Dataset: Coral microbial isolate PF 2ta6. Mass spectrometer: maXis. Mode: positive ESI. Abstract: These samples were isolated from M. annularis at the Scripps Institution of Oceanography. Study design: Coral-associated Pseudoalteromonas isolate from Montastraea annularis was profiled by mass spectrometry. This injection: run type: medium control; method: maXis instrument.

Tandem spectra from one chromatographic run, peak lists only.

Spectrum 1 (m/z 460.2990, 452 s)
460.3010 <100>  458.4261 <15>  458.3987 <15>
458.3598 <36>  457.3405 <32>  443.2689 <7>
440.3266 <6>  431.7321 <11>  411.8462 <15>
399.0705 <11>  375.8517 <12>  356.1188 <14>
332.1465 <18>  300.9121 <17>  297.0991 <21>
279.8837 <13>  257.0506 <7>  246.1918 <11>
246.0795 <21>  215.9377 <8>  109.1032 <11>

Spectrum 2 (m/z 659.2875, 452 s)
659.2836 <100>  656.4033 <8>  609.4442 <6>
575.3490 <6>  568.7426 <9>  547.2318 <7>
391.1895 <7>  389.1785 <7>  385.1760 <8>
376.2721 <9>  365.1015 <7>  360.2508 <10>
357.1853 <9>  329.1529 <9>  309.0611 <6>
292.9020 <8>  269.7650 <8>  257.1113 <7>
209.8166 <7>  198.1992 <9>  184.8963 <10>
111.0852 <8>

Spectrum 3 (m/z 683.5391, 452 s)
681.5508 <8>  595.2582 <8>  477.2880 <8>
430.9146 <6>  357.7417 <8>  355.3276 <8>
355.2632 <13>  354.2718 <36>  353.2674 <100>
353.1794 <10>  353.1446 <6>  351.2576 <6>
351.1831 <7>  350.2596 <9>  349.1776 <6>
284.9226 <7>  267.0868 <8>  242.7255 <9>
227.0428 <8>  202.9582 <6>  162.9375 <8>
158.9620 <6>

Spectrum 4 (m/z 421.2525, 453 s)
419.3301 <8>  419.2845 <10>  418.3279 <11>
401.3220 <10>  385.2111 <10>  375.2430 <13>
375.1698 <15>  359.3042 <8>  355.2748 <9>
354.3238 <9>  354.2625 <19>  353.2675 <100>
347.2074 <12>  325.3078 <9>  314.2112 <7>
311.8472 <9>  288.9205 <7>  281.8799 <11>
250.1637 <8>  226.9548 <11>  212.2139 <9>
147.1154 <12>

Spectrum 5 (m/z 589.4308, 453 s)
587.5311 <61>  586.4424 <40>  572.7804 <79>
571.4249 <71>  555.8379 <52>  554.3622 <44>
520.3411 <81>  499.4372 <66>  455.0258 <37>
452.1335 <50>  388.8451 <53>  383.8426 <71>
380.7130 <58>  375.1814 <77>  353.2990 <100>
319.2823 <52>  310.3251 <47>  263.1956 <52>
263.1241 <56>  260.1363 <50>  257.1145 <56>
256.1557 <87>

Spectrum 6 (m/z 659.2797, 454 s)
659.2878 <100>  657.3311 <6>  655.7925 <6>
639.3933 <9>  611.1196 <6>  523.1982 <7>
521.6439 <8>  493.3638 <9>  469.1004 <6>
437.1991 <7>  427.2244 <7>  397.8245 <7>
391.1857 <15>  379.9182 <6>  375.2470 <8>
359.0217 <6>  356.2617 <6>  349.1852 <7>
333.3691 <8>  329.1711 <7>  301.1400 <7>
299.1008 <8>

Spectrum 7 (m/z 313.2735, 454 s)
313.2728 <100>  311.3138 <21>  311.1595 <12>
311.1349 <19>  311.0578 <16>  310.3708 <17>
295.8976 <22>  271.1217 <13>  270.2777 <18>
253.1636 <15>  215.0417 <18>  204.0532 <17>
199.7672 <15>  190.1342 <11>  177.0560 <25>
135.0507 <2>  126.1390 <10>  123.1201 <16>

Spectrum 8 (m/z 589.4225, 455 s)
589.4289 <100>  587.4109 <23>  587.2856 <16>
586.4716 <20>  586.3512 <21>  555.3601 <30>
545.1688 <21>  513.0555 <17>  404.0594 <13>
377.1908 <32>  372.2257 <22>  368.2696 <23>
367.7661 <33>  298.1422 <21>  297.1713 <14>
286.8761 <16>  263.7439 <23>  263.1258 <25>
247.1198 <26>  152.0348 <3>

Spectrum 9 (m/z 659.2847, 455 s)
659.2895 <100>  638.3428 <10>  618.3961 <6>
611.6700 <8>  610.3381 <8>  589.4196 <7>
573.3708 <8>  571.3776 <8>  556.8746 <6>
541.3683 <7>  533.2840 <8>  408.9261 <8>
353.2655 <9>  340.0459 <13>  332.2590 <7>
331.2341 <10>  329.2251 <9>  326.2985 <7>
326.2733 <7>  307.1006 <7>  268.2286 <8>
236.9641 <8>

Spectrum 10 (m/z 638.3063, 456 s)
638.3080 <100>  635.3796 <24>  631.4139 <26>
581.2410 <77>  528.2587 <26>  526.2225 <24>
489.9248 <23>  463.2874 <27>  437.1990 <26>
413.0538 <25>  393.0909 <47>  387.0359 <24>
354.2623 <39>  352.2012 <22>  337.0246 <92>
310.1711 <23>  239.0393 <23>  226.9590 <24>
189.1840 <26>  173.1357 <22>  160.1199 <22>
147.1208 <57>

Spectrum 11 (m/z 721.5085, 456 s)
721.5129 <100>  719.5504 <16>  719.5078 <16>
717.9565 <13>  703.4642 <17>  685.2156 <17>
665.3386 <13>  651.1669 <18>  639.7754 <16>
597.6475 <18>  493.4653 <16>  483.1268 <18>
448.9177 <15>  447.8987 <15>  394.3144 <17>
392.1694 <13>  382.8385 <15>  381.0585 <15>
263.1242 <13>  244.9238 <13>  222.8885 <18>
219.2551 <16>

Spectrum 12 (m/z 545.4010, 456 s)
545.3980 <100>  543.5820 <22>  543.4105 <23>
543.3734 <12>  543.1556 <20>  542.6182 <20>
511.8266 <22>  511.7726 <25>  507.7950 <9>
505.3291 <15>  504.2748 <6>  503.2796 <28>
489.4804 <20>  479.2754 <22>  468.4890 <11>
425.9594 <30>  416.8328 <24>  310.9280 <23>
215.0155 <32>  214.0864 <20>  197.1062 <20>
162.9325 <22>

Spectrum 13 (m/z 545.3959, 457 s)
545.3993 <100>  543.4929 <10>  543.3538 <16>
543.1552 <15>  542.1402 <8>  529.3459 <17>
526.5271 <19>  523.4655 <2>  513.9511 <5>
510.3333 <14>  502.1195 <10>  481.2397 <6>
367.2931 <15>  341.6531 <14>  339.9316 <11>
338.1595 <13>  335.0223 <17>  298.3407 <11>
270.9706 <10>  263.1237 <24>  205.9260 <10>

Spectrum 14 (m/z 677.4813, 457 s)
677.4857 <100>  675.4936 <9>  675.3908 <10>
675.1281 <10>  674.4721 <11>  663.2668 <9>
647.3657 <10>  639.2958 <20>  638.2899 <9>
637.3038 <18>  577.9687 <11>  548.0685 <9>
540.3268 <10>  440.7935 <10>  393.0913 <10>
381.3023 <10>  337.0257 <12>  309.9814 <9>
304.2529 <11>  239.0527 <10>  226.9556 <10>
200.2420 <9>

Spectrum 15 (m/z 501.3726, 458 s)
501.3766 <100>  499.3204 <18>  499.2849 <20>
468.3112 <20>  460.1371 <18>  458.1432 <19>
443.2553 <22>  440.2338 <19>  385.8348 <18>
367.2618 <16>  366.9075 <18>  364.1666 <22>
362.9382 <28>  335.2185 <19>  322.7621 <31>
312.1484 <16>  294.9363 <19>  226.9542 <48>
185.1033 <24>  180.0764 <33>  133.1037 <24>
111.0891 <22>

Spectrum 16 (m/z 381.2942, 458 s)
381.2979 <100>  379.3863 <19>  379.3535 <40>
379.3377 <19>  379.3266 <31>  379.2972 <12>
378.3645 <21>  378.3259 <23>  363.3057 <19>
360.0574 <18>  356.2868 <34>  338.3530 <16>
313.2032 <29>  303.2303 <26>  299.7953 <37>
285.2240 <23>  260.0330 <19>  253.9575 <34>
231.9642 <17>  224.8961 <23>  157.1243 <21>
142.9390 <35>

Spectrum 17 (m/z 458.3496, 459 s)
458.3440 <100>  456.3319 <68>  455.3273 <31>
448.1465 <11>  403.3557 <23>  393.1737 <44>
362.2232 <30>  360.8433 <9>  352.1224 <26>
313.2776 <39>  288.1333 <34>  226.9668 <33>
226.9168 <33>  179.8127 <4>  151.0628 <26>

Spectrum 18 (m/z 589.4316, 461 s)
587.5362 <48>  587.3815 <75>  586.8853 <71>
582.6971 <49>  567.2875 <80>  561.5386 <44>
555.8404 <71>  555.3315 <100>  554.3620 <72>
547.4502 <46>  546.7433 <66>  545.1683 <62>
489.3129 <61>  460.8080 <49>  457.2892 <44>
426.3080 <61>  399.2770 <46>  376.3182 <66>
373.3003 <69>  356.7682 <56>  282.0200 <72>
192.1381 <61>

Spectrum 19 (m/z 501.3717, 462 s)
501.3768 <100>  499.3521 <13>  499.1790 <20>
498.9081 <8>  467.8136 <17>  464.0232 <9>
441.3032 <10>  430.8894 <17>  389.2527 <23>
368.2881 <12>  367.2586 <10>  362.9363 <16>
349.2515 <12>  347.2367 <14>  341.1721 <19>
332.9113 <18>  325.2286 <17>  307.2257 <11>
228.1705 <9>  226.9520 <21>  205.0112 <11>
135.0494 <13>

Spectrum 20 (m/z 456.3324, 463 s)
454.3236 <58>  453.3643 <56>  453.1992 <64>
453.0468 <84>  452.2473 <36>  435.3669 <14>
425.3641 <64>  420.8569 <32>  395.1554 <60>
393.3748 <76>  388.1785 <46>  365.9565 <12>
349.1029 <20>  307.9301 <76>  255.9677 <74>
189.0060 <100>  128.9773 <54>  121.1029 <84>

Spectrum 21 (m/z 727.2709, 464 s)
727.2607 <100>  724.4971 <19>  695.4556 <15>
683.7946 <16>  677.3572 <20>  677.2486 <22>
663.3289 <17>  661.2997 <15>  660.5765 <14>
660.2961 <17>  660.2570 <21>  660.1627 <14>
659.2827 <69>  481.2052 <14>  474.9274 <16>
371.2169 <14>  367.2625 <14>  353.2987 <15>
350.1626 <18>  307.1177 <18>  294.9369 <20>
228.2006 <21>

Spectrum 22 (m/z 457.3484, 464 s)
457.3526 <94>  455.4412 <6>  455.3333 <100>
455.1230 <12>  455.0721 <7>  454.1691 <14>
453.2627 <11>  452.4841 <7>  441.2365 <12>
415.2101 <10>  398.1572 <7>  392.3108 <12>
389.2253 <12>  353.1156 <9>  343.3867 <15>
301.2604 <13>  288.1401 <14>  172.1192 <12>
156.9552 <13>  152.9554 <11>

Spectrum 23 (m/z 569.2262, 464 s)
569.2319 <100>  567.2968 <18>  566.5724 <16>
548.4088 <13>  534.3492 <15>  533.8621 <23>
533.3477 <16>  467.8217 <19>  447.2121 <18>
437.9805 <13>  430.9199 <31>  389.2488 <12>
362.9578 <21>  235.1431 <15>  226.9523 <18>
186.1277 <20>  155.0256 <16>  140.8738 <13>
131.9777 <24>  119.0656 <20>  109.9251 <12>
108.0899 <19>

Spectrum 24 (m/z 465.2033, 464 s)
463.3125 <100>  463.2526 <35>  456.3115 <53>
432.2402 <33>  428.1738 <40>  426.1519 <35>
425.2944 <51>  424.1716 <43>  423.1602 <39>
419.1821 <40>  414.1573 <61>  403.1441 <43>
397.1501 <22>  351.3021 <33>  326.8227 <38>
317.1361 <32>  301.8371 <47>  292.0822 <33>
234.0467 <28>  176.9790 <42>  135.0540 <54>
111.0390 <37>

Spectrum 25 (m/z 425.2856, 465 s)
425.2881 <100>  423.2631 <6>  422.2083 <3>
387.1647 <6>  386.2458 <6>  385.1758 <7>
384.3372 <8>  384.1462 <8>  357.3016 <5>
357.2340 <5>  357.1513 <5>  355.2262 <7>
350.2445 <5>  313.2144 <5>  292.9937 <6>
291.1994 <5>  288.9170 <5>  260.7233 <8>
255.0366 <4>  239.1206 <5>  188.0669 <4>
144.0636 <4>

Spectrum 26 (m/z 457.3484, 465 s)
457.3528 <100>  455.4371 <23>  455.3299 <60>
455.2801 <26>  455.1698 <41>  447.7384 <20>
435.9356 <35>  435.8525 <33>  405.1628 <37>
399.2134 <44>  395.1516 <29>  394.1483 <34>
389.2802 <21>  377.8549 <28>  371.1787 <25>
322.0558 <28>  294.2578 <21>  206.0547 <11>
174.1154 <33>  128.1432 <13>  109.1094 <48>
90.9743 <41>

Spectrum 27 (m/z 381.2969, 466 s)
381.2978 <100>  379.3638 <22>  379.2787 <12>
379.2051 <15>  378.3034 <21>  377.4608 <6>
367.3426 <18>  359.7262 <25>  353.1867 <18>
336.1810 <15>  316.9946 <22>  315.9052 <16>
315.1987 <15>  311.0645 <13>  303.3105 <17>
251.0922 <18>  233.9069 <18>  140.0796 <17>
104.9196 <18>

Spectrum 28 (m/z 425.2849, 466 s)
425.2881 <100>  423.2941 <7>  423.2785 <4>
423.2658 <7>  416.9581 <4>  407.2827 <4>
403.6672 <4>  392.4249 <4>  389.1977 <4>
386.6521 <4>  381.2831 <4>  365.7507 <4>
365.3253 <4>  360.1297 <4>  321.0681 <6>
314.0065 <4>  310.0692 <3>  286.7612 <4>
261.9447 <4>  259.2356 <5>  214.9277 <4>
100.0427 <4>

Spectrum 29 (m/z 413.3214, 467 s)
413.3220 <100>  411.4909 <21>  411.3088 <12>
411.2931 <15>  411.2408 <20>  411.0876 <15>
388.1902 <9>  375.1964 <14>  374.0611 <24>
373.2424 <17>  373.1349 <14>  371.1707 <20>
370.1718 <25>  369.3611 <16>  369.1587 <20>
357.6925 <17>  357.2038 <14>  311.1976 <19>
309.2014 <21>  301.2328 <21>  285.3555 <17>
207.2122 <15>

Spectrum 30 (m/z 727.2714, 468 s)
727.2710 <100>  704.5234 <16>  694.5156 <25>
661.3173 <22>  660.2830 <21>  660.1469 <18>
659.3823 <18>  659.2764 <50>  658.3600 <22>
628.4041 <21>  587.1736 <20>  523.2791 <22>
484.5036 <15>  456.8211 <20>  456.3410 <20>
453.8849 <16>  381.2898 <17>  367.2686 <17>
356.9068 <15>  226.9766 <16>  226.9556 <22>
107.9658 <25>

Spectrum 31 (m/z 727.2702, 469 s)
727.2744 <100>  725.0105 <8>  683.2690 <7>
666.3122 <7>  666.2557 <7>  660.3768 <7>
660.2863 <23>  659.7995 <7>  659.3564 <6>
659.2833 <30>  562.8627 <9>  515.3179 <11>
515.0742 <6>  431.6737 <7>  382.2853 <6>
367.2855 <13>  312.3420 <6>  301.2223 <7>
270.9739 <9>  252.8802 <7>  226.9570 <7>
215.1113 <10>

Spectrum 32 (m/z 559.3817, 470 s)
559.3846 <100>  557.4602 <19>  556.3528 <7>
544.2952 <14>  539.0289 <24>  538.3505 <11>
538.0369 <17>  523.2654 <10>  517.2878 <23>
492.1358 <11>  426.8948 <15>  410.2372 <16>
401.2218 <16>  335.2881 <18>  301.2093 <22>
288.9234 <16>  265.2567 <11>  253.1536 <18>
241.2157 <6>  232.1734 <16>  221.0928 <11>
148.0137 <18>

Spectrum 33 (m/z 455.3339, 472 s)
455.3359 <100>  453.3059 <9>  453.2026 <7>
452.7888 <11>  452.2558 <9>  424.2699 <8>
409.3279 <8>  397.2016 <8>  397.1559 <9>
395.2820 <8>  385.1913 <9>  384.8987 <10>
358.7689 <7>  348.1785 <8>  343.3167 <9>
342.0836 <7>  328.2514 <7>  306.3342 <6>
288.0287 <7>  286.0412 <7>  239.1451 <8>
140.1408 <10>

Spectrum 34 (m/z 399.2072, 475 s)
397.3367 <65>  397.2944 <76>  396.4424 <69>
382.4065 <65>  378.2786 <100>  374.8734 <64>
369.2126 <76>  356.2166 <71>  337.1664 <67>
319.2682 <84>  315.1778 <73>  313.0247 <62>
302.8123 <64>  289.1437 <55>  272.9746 <67>
241.8837 <96>  226.9525 <62>  206.1091 <64>
205.0200 <76>  170.0777 <100>  162.9630 <60>
144.9816 <91>

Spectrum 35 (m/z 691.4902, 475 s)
691.4985 <100>  667.4276 <16>  661.9322 <18>
661.0372 <24>  643.9313 <16>  642.9629 <21>
581.4694 <19>  560.4181 <16>  498.9975 <20>
446.2884 <18>  439.0052 <16>  423.1857 <17>
372.8857 <16>  370.1799 <20>  359.3080 <16>
330.2939 <15>  312.3109 <18>  311.3013 <22>
309.2795 <17>  295.1079 <16>  157.1273 <17>
153.0318 <18>

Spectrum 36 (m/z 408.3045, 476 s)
406.7177 <36>  406.3313 <48>  406.2174 <42>
391.2014 <36>  387.2708 <54>  382.3133 <44>
372.7476 <36>  362.3058 <92>  299.1799 <38>
266.1704 <53>  251.2248 <37>  250.1783 <92>
249.1648 <38>  222.2004 <37>  221.2086 <42>
221.1779 <100>  206.1497 <51>  179.1257 <35>
178.1132 <35>  176.9449 <40>  164.1049 <37>
103.0160 <40>

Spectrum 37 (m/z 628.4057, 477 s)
628.4125 <100>  626.4474 <30>  596.9722 <20>
589.3257 <20>  560.3477 <26>  559.3644 <26>
543.3643 <36>  518.1982 <28>  438.1975 <33>
438.1714 <21>  436.2891 <20>  346.2042 <25>
341.0514 <31>  311.3069 <22>  301.2125 <27>
269.2588 <26>  255.2433 <19>  245.1417 <29>
232.1315 <26>  226.9527 <28>  151.1071 <33>
129.0679 <27>

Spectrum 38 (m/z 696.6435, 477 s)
694.9581 <62>  694.6422 <43>  694.5359 <30>
688.5562 <38>  659.2764 <70>  565.1447 <30>
562.3734 <42>  516.3351 <33>  507.1770 <29>
491.9339 <37>  442.3530 <29>  365.1056 <37>
351.2653 <33>  346.1931 <33>  339.3240 <30>
333.1913 <33>  312.2999 <35>  311.3525 <38>
311.2914 <100>  285.8633 <29>  204.9518 <35>
107.9619 <32>

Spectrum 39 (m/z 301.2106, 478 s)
301.2117 <100>  299.2072 <10>  298.8668 <22>
284.2282 <12>  259.2494 <16>  258.2490 <14>
257.2532 <18>  255.2494 <12>  236.9089 <10>
227.1446 <10>  225.9624 <6>  184.2094 <13>
150.1308 <9>  144.9767 <13>  124.1237 <15>

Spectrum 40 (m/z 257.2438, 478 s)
257.2460 <100>  240.9721 <22>  176.0518 <28>
153.1252 <24>  133.0742 <42>  131.1111 <31>
125.0337 <40>  120.9870 <31>  103.0825 <30>

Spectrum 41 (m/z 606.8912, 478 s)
606.8892 <100>  604.8857 <22>  604.4474 <44>
604.2861 <19>  603.9188 <21>  603.5214 <22>
603.4471 <34>  595.4084 <22>  591.9443 <26>
587.7141 <19>  573.3799 <19>  560.2201 <18>
504.3460 <18>  491.3339 <16>  443.2605 <19>
439.9887 <19>  402.0312 <20>  381.3067 <19>
375.2891 <18>  365.7476 <26>  308.3003 <19>
268.9584 <19>

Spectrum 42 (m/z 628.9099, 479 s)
628.9183 <100>  626.9347 <25>  626.6460 <20>
625.4768 <17>  609.7631 <20>  598.3230 <17>
590.2234 <18>  560.1364 <17>  559.1371 <19>
529.3329 <17>  448.2436 <17>  446.1370 <18>
371.0831 <16>  343.3758 <18>  342.7791 <18>
337.1808 <16>  321.1324 <16>  294.9541 <17>
283.2569 <17>  281.0525 <21>  267.1582 <16>
163.1330 <27>

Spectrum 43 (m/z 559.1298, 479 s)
559.1337 <100>  557.3993 <12>  556.5405 <12>
555.8699 <13>  552.3829 <13>  538.4106 <10>
531.2371 <14>  525.6516 <10>  516.9306 <10>
513.2393 <10>  501.4515 <13>  441.8170 <11>
374.9074 <14>  373.0950 <18>  361.3910 <12>
330.6693 <10>  302.2126 <33>  301.2110 <92>
268.9973 <9>  254.9570 <12>  199.1293 <14>
167.1264 <11>

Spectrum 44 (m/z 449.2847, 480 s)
447.2754 <12>  446.2835 <12>  405.2906 <13>
403.2996 <12>  401.0307 <8>  395.1908 <9>
385.9993 <9>  384.9102 <5>  383.3047 <12>
382.7676 <4>  382.3476 <6>  382.2994 <39>
381.3475 <18>  381.2968 <100>  381.1898 <14>
373.3498 <6>  367.3461 <3>  264.9395 <9>
123.9619 <5>  114.1170 <2>

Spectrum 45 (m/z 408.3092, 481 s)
406.3109 <35>  406.2076 <60>  405.9071 <19>
365.2795 <19>  363.3060 <18>  362.3183 <29>
324.2036 <23>  294.1743 <32>  294.1074 <27>
266.1685 <35>  251.1770 <34>  250.1773 <73>
236.1807 <35>  233.1318 <19>  222.1732 <28>
221.1739 <100>  220.1744 <27>  206.1429 <27>
172.1712 <17>  163.9235 <18>  102.8544 <22>
94.9811 <43>

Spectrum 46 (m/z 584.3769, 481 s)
584.3835 <100>  582.8307 <18>  582.4084 <16>
581.5258 <14>  581.2813 <15>  581.0751 <12>
573.3827 <16>  573.3458 <12>  567.4241 <12>
563.3109 <18>  559.2874 <16>  558.3807 <15>
529.3541 <15>  519.8097 <23>  513.3787 <13>
489.0044 <15>  447.1196 <15>  441.0398 <14>
381.3100 <11>  319.2107 <13>  265.1628 <17>
228.9549 <18>

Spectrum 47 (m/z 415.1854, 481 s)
413.3336 <53>  413.2755 <100>  413.2025 <55>
413.1338 <36>  412.3663 <45>  395.4081 <56>
377.9743 <64>  373.2383 <64>  371.2090 <51>
332.3308 <47>  329.9103 <17>  329.7906 <50>
316.8314 <58>  302.9225 <64>  301.1996 <50>
272.1075 <31>  265.8885 <51>  174.9874 <35>
172.1211 <87>  144.9406 <72>

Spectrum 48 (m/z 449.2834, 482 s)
447.2967 <9>  428.7665 <11>  420.1679 <12>
404.2867 <11>  385.9019 <10>  383.3126 <11>
382.3456 <8>  382.3028 <27>  381.3647 <7>
381.2980 <100>  380.6739 <7>  379.0927 <7>
376.8969 <10>  366.7139 <11>  362.3065 <7>
335.1500 <10>  329.2248 <9>  308.1535 <15>
267.9484 <12>  267.2686 <8>  249.7737 <13>
137.9673 <12>

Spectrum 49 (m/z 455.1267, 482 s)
455.1332 <100>  453.5041 <33>  453.2947 <47>
453.2331 <47>  452.3078 <89>  413.2797 <40>
413.1302 <39>  395.1634 <40>  388.3118 <44>
387.2350 <82>  386.2418 <40>  354.1065 <45>
332.0883 <47>  319.2181 <43>  266.0120 <41>
234.0345 <45>  204.0871 <46>  201.0167 <48>
196.8465 <33>  156.1383 <54>  120.0745 <43>
116.0582 <38>

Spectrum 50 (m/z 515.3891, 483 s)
515.3899 <100>  507.3286 <24>  501.2782 <21>
499.5524 <24>  440.8022 <22>  411.2167 <20>
381.2959 <75>  378.6554 <18>  369.1205 <20>
362.9502 <17>  332.9150 <24>  321.2855 <24>
308.8904 <25>  296.0238 <18>  287.1587 <26>
281.0524 <28>  265.1663 <25>  249.2398 <26>
169.2073 <26>  158.9769 <21>  157.0798 <16>
155.0677 <24>

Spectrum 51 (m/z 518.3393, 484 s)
518.3409 <100>  516.8137 <10>  516.3998 <29>
516.3693 <10>  516.3570 <11>  516.2805 <11>
515.4332 <9>  515.3898 <25>  515.3050 <10>
498.3357 <9>  452.8144 <9>  439.1383 <10>
395.2268 <9>  382.3055 <11>  381.2914 <40>
357.3356 <10>  305.2148 <16>  243.9816 <10>
240.8795 <9>  195.8074 <12>  177.1352 <13>
107.9825 <10>

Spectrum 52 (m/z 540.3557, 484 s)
540.3587 <100>  538.5865 <11>  538.3897 <17>
529.3798 <16>  524.4584 <11>  518.9359 <14>
514.1682 <10>  500.2150 <9>  474.3125 <15>
472.8975 <9>  442.1291 <14>  441.0279 <11>
440.1264 <9>  439.1425 <11>  419.2393 <16>
417.2265 <14>  373.1082 <14>  355.0727 <10>
307.2015 <10>  255.1192 <14>  254.2561 <17>
123.0406 <15>

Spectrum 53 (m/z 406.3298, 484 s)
406.3315 <100>  387.2665 <14>  385.6521 <8>
376.6926 <5>  362.2840 <12>  361.3284 <12>
360.3203 <17>  295.2478 <10>  270.9873 <8>
264.9107 <6>  255.1510 <18>  250.1825 <9>
240.0871 <18>  237.1691 <14>  115.1070 <12>

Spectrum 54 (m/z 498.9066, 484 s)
497.3379 <63>  496.8300 <73>  496.3313 <97>
479.2446 <22>  459.1245 <26>  457.1274 <100>
456.1316 <79>  455.1267 <98>  396.1642 <26>
385.2188 <24>  372.0182 <25>  362.9372 <39>
362.9138 <53>  354.1046 <30>  284.0238 <26>
226.9572 <49>  224.8102 <26>  210.1680 <25>
204.0758 <25>  193.8563 <26>  182.0434 <24>
129.1469 <30>

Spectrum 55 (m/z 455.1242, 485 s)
455.1294 <80>  453.3607 <26>  453.2989 <53>
453.2348 <28>  452.8002 <100>  452.3047 <94>
420.6979 <26>  397.1620 <48>  391.2560 <28>
386.2262 <31>  385.2220 <28>  371.2630 <31>
352.1112 <29>  324.3579 <28>  204.1155 <26>
194.2052 <27>  172.1161 <49>  156.1389 <74>
147.0791 <36>  129.1423 <31>  128.1442 <29>
110.0481 <25>

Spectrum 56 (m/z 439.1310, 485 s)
439.1364 <100>  437.3483 <17>  437.2942 <16>
437.2286 <18>  436.3010 <18>  430.9308 <25>
391.3544 <24>  373.2464 <6>  371.2094 <17>
347.2257 <3>  310.8471 <19>  304.3295 <16>
301.2156 <30>  271.9012 <21>  269.2454 <30>
219.9942 <19>  204.0913 <35>  190.1039 <27>
182.0406 <16>  172.1062 <24>  162.1414 <20>
141.1383 <23>

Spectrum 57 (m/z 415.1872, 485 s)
415.1831 <100>  413.3085 <10>  413.2696 <16>
413.1949 <10>  401.3217 <6>  399.3087 <15>
396.4214 <7>  375.2890 <11>  337.0018 <2>
331.3134 <19>  329.2356 <13>  310.1673 <12>
301.1570 <14>  281.8730 <11>  267.2816 <13>
253.8630 <14>  172.1323 <21>  161.1075 <11>

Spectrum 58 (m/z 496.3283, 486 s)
496.3311 <84>  494.4687 <28>  494.2777 <20>
493.4529 <41>  493.3454 <17>  458.1220 <30>
457.1229 <75>  456.1236 <29>  455.1339 <100>
396.1758 <24>  395.1613 <23>  382.3037 <29>
381.2943 <53>  377.2250 <16>  362.9444 <17>
325.0995 <17>  293.1263 <18>  234.0497 <25>
226.9505 <17>  204.0756 <24>  184.9522 <17>
129.1467 <18>

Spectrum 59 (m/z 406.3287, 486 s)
406.3262 <100>  404.2506 <28>  403.9868 <22>
403.2478 <18>  390.3636 <12>  388.2020 <4>
388.1158 <7>  387.2740 <34>  365.1277 <21>
361.3609 <22>  361.3231 <17>  360.3273 <31>
358.3132 <29>  327.1750 <20>  325.2752 <19>
251.1645 <25>  225.8756 <6>  203.0685 <29>
157.0673 <16>  86.1120 <24>

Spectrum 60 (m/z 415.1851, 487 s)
415.1862 <100>  413.3079 <11>  413.2756 <5>
413.2433 <15>  413.1058 <10>  399.3244 <10>
397.4512 <9>  396.4093 <11>  354.1850 <13>
299.2654 <11>  289.9079 <12>  274.1813 <8>
269.7120 <7>  267.2652 <14>  256.2636 <19>
206.9575 <18>  178.9817 <9>  174.1127 <14>
172.1192 <16>  116.0582 <14>
